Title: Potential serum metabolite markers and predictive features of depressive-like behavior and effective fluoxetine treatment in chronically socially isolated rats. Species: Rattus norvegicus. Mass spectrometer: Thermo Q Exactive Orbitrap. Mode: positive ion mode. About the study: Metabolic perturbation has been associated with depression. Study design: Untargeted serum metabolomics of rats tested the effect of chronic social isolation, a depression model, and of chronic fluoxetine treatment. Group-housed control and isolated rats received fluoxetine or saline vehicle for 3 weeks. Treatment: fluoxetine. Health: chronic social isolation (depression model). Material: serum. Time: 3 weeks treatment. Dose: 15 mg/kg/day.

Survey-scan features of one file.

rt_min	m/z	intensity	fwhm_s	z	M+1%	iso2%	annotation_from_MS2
3.61	84.0636	2.2e6	16	-	-	-
3.67	286.3094	5.8e6	13	1	19	-
3.67	81.0446	5.4e6	32	-	-	-
3.78	258.2784	6.8e7	13	1	17	-
3.83	83.0602	7.7e7	29	1	4	-
3.83	148.0423	3.7e6	16	-	-	-	C5H10NO2S+
3.89	230.2471	1.5e7	13	-	-	-
3.89	221.1214	8.6e6	16	-	-	-
3.89	477.1895	4.3e6	13	1	26	37
3.89	221.1250	3.9e6	13	-	-	-
3.94	221.1104	1.8e9	16	1	12	5	C12H16N2S [M+H]+
3.94	504.2084	1.7e7	13	1	26	-
3.94	222.1087	8.7e6	16	-	-	-
3.94	441.2127	4.6e6	13	1	26	13	C24H33N4S2+
3.94	164.0525	2.5e6	16	-	-	-	C9H10NS+
4.00	133.0605	5.0e6	13	-	-	-
4.00	115.0500	1.8e6	13	-	-	-
4.00	130.1588	1.7e6	19	-	-	-
4.10	238.0989	9.8e8	13	1	14	32	Ketamine, C13H16ClNO [M+H]+
4.10	207.0568	3.7e7	13	1	12	30	C12H12ClO+
4.10	125.0150	3.5e7	13	1	8	32	C7H6Cl+
4.10	166.0415	3.2e7	13	1	8	31	C9H9ClN+
4.10	179.0619	1.5e7	13	1	12	30	C11H12Cl+
4.10	220.0883	1.3e7	13	-	-	-
4.10	239.0968	4.9e6	13	-	-	-
4.10	222.0856	3.7e6	13	1	17	-
4.10	219.0945	3.1e6	10	-	-	-	C12H15N2S+
4.10	163.0305	2.6e6	13	-	-	-	C10H8Cl+
4.10	152.0258	2.6e6	13	1	10	30
4.10	240.0829	2.2e6	10	-	-	-
4.10	165.0099	2.2e6	13	1	13	31
4.10	189.0462	2.1e6	13	1	15	37	C12H10Cl+
4.10	241.0934	1.9e6	13	-	-	-
4.26	83.0602	8.0e7	29	1	5	-
4.26	61.0398	9.8e6	17	-	-	-
4.26	81.0446	5.6e6	23	-	-	-
4.26	102.0660	3.0e6	33	-	-	-	C3H8N3O+
4.26	346.3305	2.6e6	13	1	21	-	C20H44NO3+
4.32	302.3044	5.6e6	13	1	18	-
4.37	253.0997	7.3e6	20	1	13	4	C12H17N2O2S+
4.43	274.2732	3.0e7	13	1	17	1	C16H36NO2+
4.43	318.2992	1.1e7	17	1	19	-
4.43	362.3251	1.7e6	17	1	23	3
4.49	61.0398	9.1e6	26	-	-	-
4.54	83.0602	6.4e7	10	-	-	-
4.59	290.2681	2.1e6	13	1	16	-	C16H36NO3+
4.65	246.2421	3.3e6	13	1	16	-	C14H32NO2+
4.70	134.0598	3.0e7	23	1	9	-
4.70	237.1051	7.9e6	23	1	11	-	C12H17N2OS+
4.70	61.0398	6.3e6	13	-	-	-
4.81	139.0499	6.8e6	13	1	7	-
4.81	262.2369	2.2e6	16	1	16	-
4.87	83.0602	6.7e7	20	-	-	-
4.87	240.1141	4.2e6	16	1	14	32
4.87	95.0602	2.7e6	121	-	-	-	C5H7N2+
4.92	61.0398	5.3e6	13	-	-	-
4.92	218.2110	3.1e6	13	1	13	-
5.03	61.0398	5.5e6	13	-	-	-
5.03	81.0447	5.3e6	26	-	-	-
5.03	334.2367	2.2e6	16	1	20	2
5.08	296.1250	1.6e7	13	1	17	2
5.25	189.0867	4.1e6	20	1	8	1
5.25	130.0497	2.4e6	16	1	5	-
5.25	229.1179	1.8e6	20	1	10	-	C10H17N2O4+
5.30	148.0424	2.1e6	36	1	5	4	C5H10NO2S+
5.36	377.1447	2.2e6	16	1	17	2
5.41	61.0398	5.3e6	17	-	-	-
5.41	100.0755	3.3e6	66	-	-	-
5.41	144.9819	1.7e6	33	-	-	-
5.52	81.0448	5.0e6	17	-	-	-	C4H5N2+
5.52	113.0344	2.1e6	13	1	4	-	C4H5N2O2+
5.63	448.3410	2.3e6	13	1	29	-	C27H46NO4+
5.69	242.0111	2.5e6	23	1	8	4	C9H8NO5S+
5.75	426.3568	3.0e7	13	1	28	-	CAR 18:1, C25H47NO4 [M+H]+
5.75	428.3732	5.1e6	13	1	27	4
5.75	182.1536	3.3e6	17	1	11	-
5.75	95.0602	3.0e6	30	-	-	-	C5H7N2+
5.80	83.0602	8.8e7	17	1	5	-
5.80	424.3411	1.6e7	13	1	27	-	C25H46NO4+
5.80	328.1382	8.2e6	17	1	16	2	C15H22NO7+
5.86	400.3413	2.5e7	13	1	25	3	C23H46NO4+
5.86	398.3256	7.8e6	17	1	23	-	C23H44NO4+
5.97	253.0999	2.1e7	13	1	13	5	C12H17N2O2S+
5.97	370.2941	3.5e6	17	1	23	-	C21H40NO4+
6.02	372.3099	7.5e6	17	1	22	3	CAR 14:0, C21H41NO4 [M+H]+
6.02	61.0399	3.9e6	23	-	-	-
6.08	219.0971	2.5e6	20	1	9	-	C8H15N2O5+
6.08	219.1738	2.3e6	13	1	15	-
6.08	190.0494	2.0e6	17	1	11	-
6.08	368.2784	1.7e6	13	1	19	-	C21H38NO4+
6.13	83.0602	8.7e7	33	-	-	-
6.13	294.1539	2.8e7	23	1	13	2
6.13	95.0602	2.8e6	23	-	-	-
6.13	301.1709	1.7e6	20	1	7	-
6.19	344.2786	4.7e6	13	1	20	-
6.24	252.0779	4.3e6	16	1	14	32	C13H15ClNO2+
6.41	100.0755	3.7e6	53	-	-	-
6.41	209.0723	2.6e6	13	-	-	-
6.41	316.2473	2.5e6	13	1	20	-	C17H34NO4+
6.41	226.0988	1.9e6	17	1	14	32
6.46	83.0602	1.0e8	23	-	-	-	C4H7N2+
6.46	254.0936	6.4e6	20	-	-	-	C13H17ClNO2+
6.46	314.2316	2.2e6	13	1	17	-	C17H32NO4+
6.46	256.0906	2.1e6	20	1	15	-
6.46	533.3244	1.7e6	13	1	30	-
6.63	166.0720	3.9e7	13	1	7	-
6.63	240.0780	1.2e7	16	1	13	31
6.63	132.1016	6.4e6	16	1	6	-	C6H14NO2+
6.63	288.2160	4.5e6	13	1	17	-
6.63	104.1067	2.8e6	16	-	-	-
6.63	95.0602	2.6e6	20	-	-	-
6.63	120.0805	1.7e6	16	1	9	2	C8H10N+
6.68	83.0601	1.3e8	13	1	0	-
6.68	300.2887	1.1e7	13	1	19	-
6.68	282.2782	5.6e6	13	1	18	-
6.68	100.0755	4.8e6	20	-	-	-
6.68	144.9819	1.8e6	103	-	-	-
6.74	156.1380	1.1e7	13	1	10	-
6.74	219.1738	1.9e6	13	-	-	-	C15H23O+
6.74	218.1130	1.8e6	13	1	8	-	C8H16N3O4+
6.84	83.0602	1.3e8	26	1	5	-
6.90	752.5567	2.6e6	13	1	47	-
6.90	750.5410	2.2e6	13	1	48	-
6.96	280.1384	7.0e6	14	1	12	2
6.96	260.1850	6.9e6	10	1	13	-
6.96	61.0398	6.6e6	40	-	-	-
6.96	768.5517	1.9e6	10	1	43	13
7.07	61.0399	5.3e6	17	-	-	-
7.18	142.1223	7.1e6	17	1	18	-	C8H16NO+
7.18	294.1692	3.1e6	13	-	-	-	C16H24NO4+
7.18	279.1696	2.0e6	10	-	-	-
7.24	246.1695	5.5e7	13	1	13	1
7.24	60.0446	2.1e6	60	1	4	-
7.24	104.1068	2.0e6	13	-	-	-
7.29	116.1068	3.0e7	10	1	7	-	C6H14NO+
7.29	312.1103	2.7e6	16	1	12	5	C11H22NO7S+
7.29	266.1380	2.1e6	13	-	-	-	C14H20NO4+
7.35	81.0448	5.5e6	13	-	-	-
7.35	280.1536	2.1e6	13	-	-	-	C15H22NO4+
7.35	244.1538	2.0e6	13	1	12	-	CAR 5:1, C12H22NO4 [M]+
7.40	61.0398	5.6e6	16	-	-	-
7.40	144.9819	1.8e6	26	-	-	-
7.46	232.1539	1.5e8	13	1	12	1	C11H22NO4+
7.51	812.5414	1.9e6	13	1	45	14
7.57	102.0911	2.5e6	16	1	5	-
7.62	100.0755	6.3e6	83	1	6	-
7.62	112.0503	4.4e6	13	1	5	-
7.62	137.0455	2.9e6	13	-	-	-
7.62	104.1068	2.5e6	23	-	-	-
7.62	173.0917	2.1e6	13	1	8	-
7.62	319.1643	2.0e6	10	1	17	-
7.67	158.1537	6.5e7	13	1	10	-	C9H20NO+
7.67	86.0962	4.8e6	13	1	6	-	C5H12N+
7.73	202.1069	6.7e6	13	1	9	-	C9H16NO4+
7.73	61.0398	5.2e6	46	-	-	-
7.73	160.1328	3.6e6	13	-	-	-
7.73	95.0602	2.8e6	66	-	-	-	C5H7N2+
7.73	204.0862	2.1e6	13	-	-	-
7.73	118.0860	1.7e6	43	-	-	-
7.84	464.3123	8.8e6	10	1	24	-	C23H47NO6P+
7.84	466.3281	6.2e6	10	1	24	-
7.84	226.0815	4.6e6	10	-	-	-	C9H12N3O4+
7.84	112.0503	2.8e6	10	-	-	-
7.89	218.1485	2.4e6	10	-	-	-
7.95	218.1383	4.9e8	13	1	11	1
7.95	83.0602	1.9e8	70	1	5	-
7.95	502.2915	1.1e7	13	1	25	-
7.95	85.0281	2.2e6	13	-	-	-
7.95	526.2916	2.2e6	13	-	-	-
7.95	219.1359	1.8e6	13	-	-	-
7.95	144.1016	1.7e6	13	1	8	-
8.00	160.1329	3.1e7	13	1	9	-	C8H18NO2+
8.00	482.3232	2.7e7	13	1	23	4
8.00	480.3077	1.0e7	13	1	23	-	LPE 18:1, C23H46NO7P [M+H]+
8.00	132.1016	5.4e6	46	-	-	-
8.00	229.1539	3.7e6	13	-	-	-
8.00	95.0601	2.9e6	46	-	-	-	C5H7N2+
8.00	166.0859	2.0e6	36	-	-	-	Phenylalanine, C9H11NO2 [M+H]+
8.06	454.2919	2.1e7	13	1	21	4	LPE 16:0, C21H44NO7P [M+H]+
8.06	207.1124	1.7e7	20	-	-	-	C11H15N2O2+
8.06	478.2919	1.5e7	13	1	24	-
8.12	83.0602	1.6e8	33	-	-	-
8.12	173.1281	5.0e7	13	-	-	-	C8H17N2O2+
8.12	202.1797	3.5e7	10	1	12	-	4-Hydroxy-1-(2-hydroxyethyl)-2,2,6,6-tetramethylpiperidine, C11H23NO2 [M+H]+
8.12	338.0860	5.2e6	13	1	17	-
8.12	466.3280	2.7e6	10	-	-	-
8.12	182.9848	1.7e6	63	-	-	-
8.17	830.5678	2.0e7	10	1	51	29
8.17	120.0805	2.7e6	27	-	-	-	C8H10N+
8.17	95.0602	2.5e6	20	-	-	-	C5H7N2+
8.23	810.5995	1.3e8	10	1	49	15	PC 38:4, C46H84NO8P [M+H]+
8.23	808.5831	5.2e7	10	1	46	-
8.23	806.5680	4.3e7	10	1	50	-	PC 38:6, C46H80NO8P [M+H]+
8.23	834.5984	2.4e7	14	1	49	-	C48H85NO8P+
8.23	836.6125	1.3e7	14	1	46	27
8.23	824.6130	2.5e6	14	1	49	-
8.23	766.5720	2.5e6	20	-	-	-
8.29	782.5685	9.6e7	14	1	50	-
8.29	126.0660	7.8e6	10	-	-	-	5-methylcytosine, C5H7N3O [M+H]+
8.29	796.5831	6.5e6	10	1	50	19	C45H83NO8P+
8.29	104.1063	6.1e6	14	1	5	-
8.29	826.5921	2.9e6	10	1	49	18
8.29	794.6034	2.5e6	14	-	-	-
8.29	780.5520	1.7e6	14	-	-	-
8.34	786.5990	8.5e7	13	1	47	16	PC 36:2, C44H84NO8P [M+H]+
8.34	166.0849	1.1e7	17	-	-	-	Phenylalanine, C9H11NO2 [M+H]+
8.34	772.5828	5.6e6	10	1	49	22	C43H82NO8P [M+H]+
8.34	756.5516	3.7e6	17	1	47	-	C42H79NO8P+
8.34	768.5886	1.9e6	17	1	50	-
8.40	758.5681	1.3e8	13	1	47	24	PC 34:2, C42H80NO8P [M+H]+
8.40	76.0756	1.5e7	13	1	3	-
8.40	151.1437	7.1e6	13	-	-	-
8.40	744.5517	5.2e6	13	1	41	26
8.40	732.5515	2.9e6	10	1	43	-
8.40	730.5360	2.8e6	10	1	57	-
8.40	798.5616	2.4e6	17	1	44	-
8.45	104.1067	6.6e8	13	1	6	-
8.45	120.0805	3.5e8	10	1	9	-	C8H10N+
8.45	176.1130	5.4e7	10	-	-	-
8.45	129.1043	4.7e7	10	-	-	-
8.45	167.0891	3.8e7	10	-	-	-
8.45	118.0648	2.1e7	10	1	8	-
8.45	734.5671	1.5e7	13	1	45	12
8.45	103.0540	1.1e7	10	-	-	-
8.45	175.1096	3.8e6	10	-	-	-
8.45	128.1009	3.4e6	10	-	-	-
8.45	60.0809	3.2e6	13	-	-	-
8.45	149.0593	3.2e6	13	-	-	-	C9H9O2+
8.45	546.2812	3.1e6	20	1	29	6
8.45	802.5926	2.7e6	13	1	47	-
8.45	166.0804	2.6e6	10	-	-	-
8.45	746.6028	2.6e6	13	1	41	11
8.45	105.1037	2.5e6	10	-	-	-
8.45	152.1072	2.0e6	10	-	-	-
8.51	774.5613	5.3e6	13	1	52	14
8.51	100.0754	2.9e6	16	-	-	-
8.51	61.0397	2.8e6	13	-	-	-
8.51	720.5872	2.1e6	10	-	-	-
8.56	204.1226	3.8e8	13	1	10	1	Acetylcarnitine, C9H18NO4 [M]+
8.56	86.0961	2.6e7	13	-	-	-	C5H12N+
8.56	143.1176	3.1e6	23	1	8	-	C7H15N2O+
8.56	144.1016	1.8e6	10	-	-	-
8.62	133.1048	7.9e7	13	1	2	-
8.62	209.0914	1.8e7	13	-	-	-	Kynurenine, C10H12N2O3 [M+H]+
8.62	159.1124	6.5e6	13	-	-	-	C7H15N2O2+
8.62	81.0446	6.4e6	26	-	-	-	C4H5N2+
8.62	132.1069	5.6e6	10	-	-	-
8.62	134.1057	4.6e6	10	-	-	-
8.62	132.0961	3.9e6	29	-	-	-
8.62	138.1153	3.1e6	10	-	-	-
8.62	132.1059	3.0e6	10	-	-	-
8.62	146.0596	2.0e6	13	-	-	-
8.67	114.0660	4.6e8	13	1	4	-
8.67	86.0962	1.7e8	20	1	6	-	C5H12N+
8.67	61.0398	2.6e6	39	-	-	-
8.72	112.0504	3.2e8	10	1	4	-
8.72	83.0603	1.4e8	13	1	0	-
8.72	341.1559	7.1e7	13	-	-	-
8.72	228.0974	7.0e7	10	1	9	-	Deoxycytidine, C9H13N3O4 [M+H]+
8.72	238.0986	1.1e7	62	1	14	30	Ketamine, C13H16ClNO [M+H]+
8.72	81.0446	7.0e6	33	-	-	-	C4H5N2+
8.78	455.1878	8.3e7	10	-	-	-	C18H27N6O8+
8.78	113.0474	3.3e6	10	-	-	-
8.78	807.6348	2.2e6	13	-	-	-
8.83	132.1017	6.6e8	13	1	0	-	C6H14NO2+
8.83	83.0602	1.4e8	20	1	0	-
8.83	139.1188	8.4e7	13	-	-	-
8.83	146.1173	4.8e7	17	1	0	1	C7H16NO2+
8.83	813.6818	2.4e7	13	1	52	27	SM 42:2;O2, C47H93N2O6P [M+H]+
8.83	92.1101	1.3e7	13	-	-	-
8.83	811.6663	1.2e7	13	1	47	-	SM 42:3;O2, C47H91N2O6P [M+H]+
8.83	147.1206	3.8e6	13	1	7	-
8.83	148.0965	3.2e6	13	-	-	-
8.83	785.6506	2.8e6	13	1	55	-
8.83	138.1154	2.8e6	13	-	-	-
8.83	133.0987	2.3e6	13	-	-	-
8.83	799.6664	2.1e6	10	1	47	-
8.89	787.6661	2.8e6	17	1	51	15
8.89	801.6818	2.1e6	17	1	64	14
8.94	703.5735	7.1e7	13	1	41	9
8.94	126.0660	3.0e7	10	-	-	-
8.94	118.0649	2.1e7	10	-	-	-	C8H8N+
8.94	258.1077	2.0e7	10	-	-	-
8.94	132.0805	1.1e7	10	-	-	-
8.94	701.5573	6.1e6	13	1	46	-	SM 34:2;O2, C39H77N2O6P [M+H]+
8.94	203.1387	3.5e6	10	-	-	-
8.94	731.6040	2.8e6	13	1	45	-
8.94	130.0648	2.7e6	10	-	-	-
8.94	262.1641	2.4e6	13	-	-	-
9.00	188.0703	3.5e8	10	1	12	-
9.00	205.0968	3.1e8	10	1	12	-
9.00	146.0597	3.0e7	10	-	-	-
9.00	144.0805	1.8e7	10	-	-	-	C10H10N+
9.00	171.1124	1.5e7	10	-	-	-
9.00	159.0914	1.4e7	10	-	-	-	C10H11N2+
9.00	170.0597	7.7e6	10	-	-	-
9.00	106.0860	5.9e6	13	-	-	-
9.00	100.0755	5.1e6	62	1	7	-
9.00	117.0571	3.2e6	10	-	-	-
9.00	61.0398	2.4e6	13	-	-	-
9.05	184.0728	5.9e6	13	1	5	-	C5H15NO4P+
9.05	572.3700	4.2e6	13	1	34	-
9.05	608.4636	1.9e6	10	-	-	-
9.11	544.3391	2.9e8	13	1	31	5	LPC 20:4, C28H50NO7P [M+H]+
9.11	524.3704	2.2e8	13	1	29	5	LPC 18:0, C26H54NO7P [M+H]+
9.11	568.3382	2.1e7	10	1	34	-	LPC 22:6, C30H50NO7P [M+H]+
9.11	570.3543	1.2e7	13	1	32	-
9.11	550.3856	9.4e6	13	1	33	-	LPC 20:1, C28H56NO7P [M+H]+
9.11	548.3701	9.0e6	13	1	36	-
9.11	538.3855	6.7e6	13	1	33	-	LPC 19:0, C27H56NO7P [M+H]+
9.11	552.4014	3.3e6	10	-	-	-
9.11	536.3703	1.8e6	13	-	-	-
9.17	522.3550	1.1e8	13	1	29	-
9.17	510.3545	2.3e7	13	1	27	5
9.22	520.3391	2.2e8	17	1	29	-	LPC 18:2, C26H50NO7P [M+H]+
9.22	133.0315	1.9e7	10	-	-	-	C5H9O2S+
9.22	138.0482	3.2e6	10	-	-	-
9.28	496.3392	5.5e8	16	1	27	5	LPC 16:0, C24H50NO7P [M+H]+
9.28	83.0602	1.5e8	26	1	0	-
9.28	150.0580	9.4e7	10	1	6	5	Methionine, C5H11NO2S [M+H]+
9.28	494.3232	2.3e7	13	1	25	-
9.28	156.0717	1.7e7	10	-	-	-
9.28	104.0526	3.6e6	10	-	-	-	C4H10NS+
9.28	518.3224	1.9e6	16	1	31	-	C26H49NO7P+
9.33	468.3077	4.5e7	13	1	23	3	LPC 14:0, C22H46NO7P [M+H]+
9.33	482.3233	3.8e7	10	1	25	4
9.33	508.3750	1.4e7	10	1	28	-
9.33	560.3332	7.6e6	13	1	30	-
9.33	81.0446	7.6e6	30	-	-	-	C4H5N2+
9.33	84.0635	7.0e6	29	-	-	-
9.33	104.1068	4.4e6	23	1	6	-
9.33	510.3916	3.4e6	10	-	-	-
9.33	95.0602	3.3e6	36	-	-	-	C5H7N2+
9.38	229.1541	3.2e6	13	-	-	-	C11H21N2O3+
9.38	186.1121	2.8e6	10	-	-	-	C9H16NO3+
9.38	144.1016	2.1e6	13	-	-	-
9.38	248.1486	1.7e6	13	-	-	-
9.44	137.0707	4.0e7	10	-	-	-	1-Methylnicotinamide, C7H9N2O [M]+
9.44	162.1114	2.6e7	13	-	-	-	C7H16NO3+
9.44	482.3596	2.2e7	10	1	28	-
9.44	536.3337	1.7e6	13	1	30	-
9.49	112.0503	7.9e7	13	1	5	-
9.49	244.0920	4.0e7	13	1	10	-
9.49	157.0969	2.6e6	29	-	-	-	C7H13N2O2+
9.55	83.0602	1.3e8	23	-	-	-
9.55	72.0806	3.9e7	10	1	12	-
9.55	81.0446	9.0e6	19	-	-	-	C4H5N2+
9.55	162.1191	8.4e6	13	-	-	-
9.55	162.1050	8.3e6	13	-	-	-
9.55	164.1161	7.1e6	13	-	-	-
9.55	163.1093	4.6e6	13	-	-	-
9.55	102.0911	1.7e6	13	-	-	-
9.60	118.0860	5.5e8	13	1	6	-
9.60	72.0807	1.1e8	10	1	4	-
9.60	124.0998	3.1e7	13	-	-	-
9.60	77.0911	6.1e6	10	-	-	-
9.60	148.0965	5.8e6	13	-	-	-	Hydroxyisoleucine, C6H13NO3 [M+H]+
9.60	298.1486	4.5e6	13	-	-	-
9.60	96.0805	2.3e6	10	-	-	-	C6H10N+
9.60	119.0832	2.0e6	13	-	-	-
9.65	198.0967	2.2e7	16	1	6	1
9.65	261.1436	1.1e7	13	1	10	-	C11H21N2O5+
9.65	130.0859	9.5e6	10	1	8	-	C6H12NO2+
9.65	132.1016	7.5e6	13	-	-	-
9.65	167.0480	4.9e6	13	-	-	-	C4H11N2O3S+
9.65	144.1015	4.8e6	13	-	-	-
9.65	294.1536	2.5e6	13	1	13	-	C12H24NO7+
9.65	118.0897	2.4e6	13	-	-	-
9.71	158.1173	7.4e8	13	1	8	-
9.71	315.2269	1.9e7	10	-	-	-	C16H31N2O4+
9.71	159.1144	2.7e6	13	-	-	-
9.71	136.0425	1.9e6	10	-	-	-
9.76	158.1261	1.7e6	13	-	-	-
9.81	81.0446	7.9e6	39	-	-	-	C4H5N2+
9.81	247.1281	2.5e6	16	1	11	-	C10H19N2O5+
9.87	83.0602	1.1e8	26	1	5	-	C4H7N2+
9.87	95.0602	3.2e6	42	-	-	-	C5H7N2+
9.92	144.1017	6.6e8	16	1	7	-
9.97	287.1956	1.6e7	10	1	16	-
10.03	182.0808	1.1e8	16	1	10	-	Tyrosine, C9H11NO3 [M+H]+
10.03	261.1801	4.4e7	13	1	12	-	C12H25N2O4+
10.03	136.0754	3.5e7	16	1	8	-	C8H10NO+
10.03	165.0542	1.9e7	13	1	9	-	C9H9O3+
10.03	123.0437	1.7e7	16	1	8	-
10.03	118.0904	1.3e7	16	1	5	58
10.03	119.0487	7.6e6	16	1	10	-
10.03	147.0436	6.4e6	16	-	-	-	C9H7O2+
10.03	118.0810	6.0e6	13	1	6	-
10.03	709.0706	5.9e6	19	1	10	-
10.03	145.0989	3.6e6	19	-	-	-
10.03	118.0942	2.0e6	13	-	-	-
10.03	118.0783	2.0e6	16	-	-	-
10.08	118.0860	1.6e9	16	1	6	-
10.08	235.1646	2.1e8	13	1	11	1
10.08	192.1078	1.0e7	16	-	-	-
10.08	130.0859	8.4e6	16	1	9	-	C6H12NO2+
10.08	132.1016	7.4e6	16	-	-	-
10.08	119.0831	5.7e6	16	-	-	-
10.13	138.0546	6.9e7	13	1	8	-
10.13	198.0967	2.1e7	9	1	6	-
